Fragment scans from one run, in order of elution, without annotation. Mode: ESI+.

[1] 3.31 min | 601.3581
{"mzs": [58.048, 76.951, 87.995, 89.124, 96.897, 137.034, 167.142, 194.063, 214.929, 233.821, 268.162, 276.946, 291.723, 506.155],
 "intensities": [500, 500, 500, 500, 500, 500, 500, 500, 500, 500, 500, 500, 500, 1000]}

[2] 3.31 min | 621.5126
{"mzs": [52.946, 56.040, 70.034, 128.088, 173.037, 178.107, 178.999, 226.747, 267.089, 310.184, 329.311, 414.688, 503.840, 621.517],
 "intensities": [250, 250, 250, 250, 250, 500, 250, 250, 250, 250, 250, 500, 500, 1000]}

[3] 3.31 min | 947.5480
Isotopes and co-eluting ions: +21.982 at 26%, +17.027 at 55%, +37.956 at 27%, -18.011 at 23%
{"mzs": [64.049, 85.050, 108.019, 175.845, 190.821, 200.962, 205.111, 217.133, 281.955, 296.841, 326.725, 336.779, 621.510, 870.691],
 "intensities": [139, 139, 139, 139, 139, 139, 139, 139, 139, 277, 139, 139, 1000, 277]}

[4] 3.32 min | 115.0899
{"mzs": [42.037, 42.956, 43.057, 48.055, 51.898, 53.042, 54.905, 55.055, 56.023, 65.889, 70.068, 72.078, 89.119, 97.077],
 "intensities": [39, 33, 39, 39, 33, 33, 33, 39, 33, 39, 1000, 39, 39, 39]}

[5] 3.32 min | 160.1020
{"mzs": [43.020, 47.000, 55.056, 56.050, 57.055, 58.067, 58.996, 59.930, 70.067, 72.081, 95.064, 111.888, 114.039, 128.962],
 "intensities": [52, 52, 258, 52, 52, 52, 103, 52, 155, 1000, 103, 103, 207, 103]}

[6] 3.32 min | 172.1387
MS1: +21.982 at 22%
{"mzs": [42.032, 43.018, 44.051, 45.062, 55.054, 57.044, 58.067, 60.089, 67.058, 70.033, 112.925, 145.079, 155.061, 172.139],
 "intensities": [333, 667, 667, 333, 333, 333, 667, 667, 1000, 667, 667, 1000, 1000, 667]}

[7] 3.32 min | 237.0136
{"mzs": [43.018, 56.965, 71.952, 80.048, 98.980, 105.029, 108.051, 110.070, 111.014, 119.033, 120.086, 121.072, 125.074, 138.830],
 "intensities": [160, 80, 80, 240, 401, 80, 160, 80, 80, 80, 80, 80, 1000, 160]}

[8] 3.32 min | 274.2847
{"mzs": [53.961, 55.003, 57.071, 70.004, 85.029, 98.979, 125.071, 127.042, 143.001, 147.971, 148.902, 153.145, 156.987, 274.286],
 "intensities": [333, 333, 667, 333, 667, 667, 333, 333, 333, 333, 333, 333, 333, 1000]}

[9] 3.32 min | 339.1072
{"mzs": [59.067, 62.985, 83.092, 89.079, 98.978, 104.006, 180.992, 196.944, 210.056, 214.958, 256.185, 256.972, 274.994, 309.093],
 "intensities": [14, 14, 14, 14, 330, 14, 27, 27, 55, 41, 27, 1000, 41, 27]}

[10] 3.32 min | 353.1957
{"mzs": [42.035, 42.962, 51.035, 59.062, 69.070, 79.897, 82.922, 83.050, 98.982, 114.958, 136.072, 231.089, 256.968, 274.987],
 "intensities": [182, 61, 61, 1000, 61, 61, 61, 61, 121, 61, 121, 121, 368, 121]}

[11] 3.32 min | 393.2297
{"mzs": [44.002, 82.064, 82.941, 92.992, 97.096, 97.986, 99.096, 112.015, 120.084, 166.096, 204.040, 259.088, 303.082, 376.263],
 "intensities": [200, 200, 200, 200, 200, 200, 600, 200, 600, 1000, 600, 1000, 400, 800]}

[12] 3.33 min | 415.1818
{"mzs": [98.978, 107.058, 119.088, 122.075, 139.104, 153.824, 253.112, 256.975, 259.088, 283.134, 286.035, 303.082, 325.053, 415.184],
 "intensities": [77, 77, 154, 308, 154, 154, 154, 1000, 154, 385, 231, 154, 806, 308]}

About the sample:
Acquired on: ABI Sciex 6600 TripleTOF
Preparation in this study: Cells extracted with acetonitrile:methanol:water 2:2:1 with labeled internal standards, homogenized, sonicated, dried, reconstituted in 50% acetonitrile; HILIC (BEH Amide) UPLC with TripleTOF 6600 IDA, positive mode.
Run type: pooled QC
Sample: chromatography: Reversed phase; ACQUITY UPLC BEH Amide (100 x 2.1mm,1.7um); material: Breast cancer cells; treatment: quality control; sample source: MCF-7 cell
Project: Untargeted metabolomic profile in control and YEATS4 knockdown MCF-7 cells
